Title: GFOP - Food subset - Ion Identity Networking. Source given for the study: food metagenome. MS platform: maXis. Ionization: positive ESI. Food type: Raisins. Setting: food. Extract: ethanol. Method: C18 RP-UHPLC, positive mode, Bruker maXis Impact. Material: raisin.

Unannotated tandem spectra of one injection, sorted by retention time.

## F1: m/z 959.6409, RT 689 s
87.0444,1.5
157.1257,2.5
200.1202,1.6
229.1416,1.4
417.2481,2.6
475.2936,1.8
533.3307,1.7
563.3944,1.3
591.3722,1.9
649.4026,2.2
679.4625,1.5
707.4613,2.8
765.4935,2.3
823.5424,1.4
881.5994,1.3
957.1566,2.7
957.6523,2.7
959.6390,100.0

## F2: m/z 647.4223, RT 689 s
217.0840,4.2
380.2450,4.2
389.2473,5.2
632.0837,5.6
632.4205,4.8
645.5073,4.1
645.5412,6.3
647.4233,100.0

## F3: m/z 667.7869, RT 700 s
311.2929,1.8
380.2374,1.7
417.2475,2.3
452.2794,1.8
651.4267,4.5
652.1046,2.0
665.4675,1.5
667.7877,100.0

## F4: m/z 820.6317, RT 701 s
184.0739,7.6
818.9094,3.3
820.6286,100.0

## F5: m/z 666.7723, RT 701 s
438.2917,3.8
563.3808,3.9
651.4377,5.4
651.7690,4.8
652.1113,5.5
664.5258,3.4
666.7697,100.0

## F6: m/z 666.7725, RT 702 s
175.1321,5.0
380.2461,5.2
467.3096,3.1
651.4348,5.4
652.1028,6.7
666.7708,100.0

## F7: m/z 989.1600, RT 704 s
99.0802,3.2
902.6194,2.5
986.6843,2.6
989.1600,100.0

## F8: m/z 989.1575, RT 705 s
707.4568,3.1
989.1634,100.0

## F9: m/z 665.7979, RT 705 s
87.0443,58.9
327.2070,43.2
389.2505,51.4
495.2595,94.6
510.5626,44.9
551.3340,83.3
552.3345,43.2
607.3882,100.0
651.7742,90.8
663.4578,55.1

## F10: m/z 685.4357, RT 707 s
684.4371,0.7
685.4364,100.0
685.5523,0.6

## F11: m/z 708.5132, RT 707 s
439.2048,9.7
440.2088,4.1
495.2686,51.3
496.2710,17.6
497.2778,4.1
551.3290,88.2
552.3340,27.4
553.3295,5.1
607.3923,87.4
608.3947,42.5
609.4055,4.9
610.3959,2.7
663.4532,100.0
664.4580,39.3
665.4628,8.2
687.4716,3.4
705.4767,7.2

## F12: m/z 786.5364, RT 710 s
123.0923,2.8
124.0872,28.0
125.0815,7.7
184.0734,100.0
185.0771,6.6
495.2711,2.2
551.3309,2.1
607.3885,4.2
663.4476,2.1
784.5842,12.7

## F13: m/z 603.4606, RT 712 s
135.1159,2.6
155.1430,3.7
265.2512,2.7
299.2222,13.5
300.2295,3.7
321.2048,4.3
327.2488,2.5
345.2446,2.3
409.3237,2.8
431.3170,3.5
493.4291,10.2
494.4313,4.8
515.4130,4.8
516.4131,4.0
601.4766,6.4
603.4615,100.0

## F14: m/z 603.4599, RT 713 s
155.1435,8.1
299.2238,16.1
321.2046,11.5
345.2411,9.1
409.3216,5.3
410.3398,5.5
493.4301,12.7
494.4413,4.3
515.4129,9.7
601.4838,12.6
603.4611,100.0

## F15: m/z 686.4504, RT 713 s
417.2354,2.7
670.7831,4.7
671.4573,4.6
683.3784,3.1
686.4496,100.0

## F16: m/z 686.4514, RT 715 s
481.3051,2.1
670.7761,3.9
671.1095,4.0
683.4242,2.1
686.4512,100.0

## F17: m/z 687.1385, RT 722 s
371.2433,1.6
389.2539,1.7
563.3737,2.4
615.4951,3.5
616.4977,3.8
617.4791,1.5
671.1204,2.2
671.4453,1.9
679.4653,1.6
685.4367,14.1
687.1359,100.0

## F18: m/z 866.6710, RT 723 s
592.2811,1.1
866.6711,100.0

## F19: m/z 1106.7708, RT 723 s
283.2661,4.9
311.2902,11.8
1106.7677,100.0

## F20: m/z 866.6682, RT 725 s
533.2585,0.9
593.2791,1.1
863.6179,0.9
866.6718,100.0

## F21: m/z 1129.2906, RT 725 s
283.2631,6.0
311.2954,12.3
1127.2633,3.0
1129.2834,100.0

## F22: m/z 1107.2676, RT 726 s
283.2653,6.5
311.2934,15.1
1105.2675,2.4
1105.7629,2.7
1107.2690,100.0

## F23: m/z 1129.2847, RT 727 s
283.2658,7.5
311.2989,13.7
312.2987,3.4
1126.8096,2.5
1129.2847,100.0

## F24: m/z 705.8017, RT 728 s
293.2108,4.8
321.2390,10.1
587.4706,5.8
641.5139,20.8
642.5166,4.6
690.1370,9.5
690.7985,7.1
691.1297,5.0
703.5482,64.8
705.7980,100.0

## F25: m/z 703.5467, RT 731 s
293.2115,4.1
321.2409,10.1
383.3145,7.8
447.3088,10.4
448.3026,3.4
510.3272,3.6
615.4973,7.1
649.4138,3.6
690.1307,4.5
690.4615,4.1
690.8074,3.6
699.9571,4.4
701.5195,3.9
703.5483,100.0

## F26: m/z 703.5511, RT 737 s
321.2408,14.7
383.3223,2.6
447.3136,5.6
448.3188,4.0
615.4930,4.4
690.4586,3.3
701.4698,2.4
701.5438,3.0
703.5489,100.0

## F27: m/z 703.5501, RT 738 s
293.2059,3.9
321.2443,6.9
322.2391,5.0
383.3138,6.4
447.3067,8.2
448.3184,3.9
615.4942,7.5
616.5008,4.0
699.9714,4.4
701.5273,3.5
703.5493,100.0

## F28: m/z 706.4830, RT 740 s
321.2369,2.3
447.3080,2.8
679.4642,2.0
703.5525,21.0
704.5569,10.9
706.4827,100.0

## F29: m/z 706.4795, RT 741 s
321.2387,2.8
447.3050,2.9
703.5478,20.5
704.5474,9.5
706.4830,100.0

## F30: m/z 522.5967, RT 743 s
521.3113,7.3
522.5977,100.0

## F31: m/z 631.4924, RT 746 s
99.0830,5.6
155.1441,3.7
327.2532,7.0
349.2401,9.7
437.3683,5.5
459.3450,6.0
493.4274,11.5
628.7516,7.4
631.4926,100.0

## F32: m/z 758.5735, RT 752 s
184.0740,100.0
185.0790,6.7
755.4570,33.4
756.4750,22.8
756.9941,11.6
758.5721,12.4

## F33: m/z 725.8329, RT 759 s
658.5081,4.8
685.4388,6.6
725.8302,100.0

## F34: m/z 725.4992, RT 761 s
602.5229,3.5
725.4942,100.0

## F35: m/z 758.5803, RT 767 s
184.0739,100.0
185.0763,6.6
690.6011,35.2
691.5992,14.8
692.6063,4.3
755.4517,42.7
755.5712,3.3
756.4772,31.8
756.5840,4.5
756.9931,21.4
758.5717,10.9

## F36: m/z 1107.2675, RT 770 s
283.2658,8.7
311.2934,6.1
1107.2722,100.0

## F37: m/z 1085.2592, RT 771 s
283.2641,4.1
311.2957,4.4
1085.2513,100.0

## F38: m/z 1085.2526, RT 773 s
283.2625,2.9
311.2966,6.3
1085.2537,100.0

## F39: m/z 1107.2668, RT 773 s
283.2566,3.5
311.2967,7.6
1107.2667,100.0

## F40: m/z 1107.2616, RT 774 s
283.2631,2.8
311.2945,7.9
1107.2697,100.0
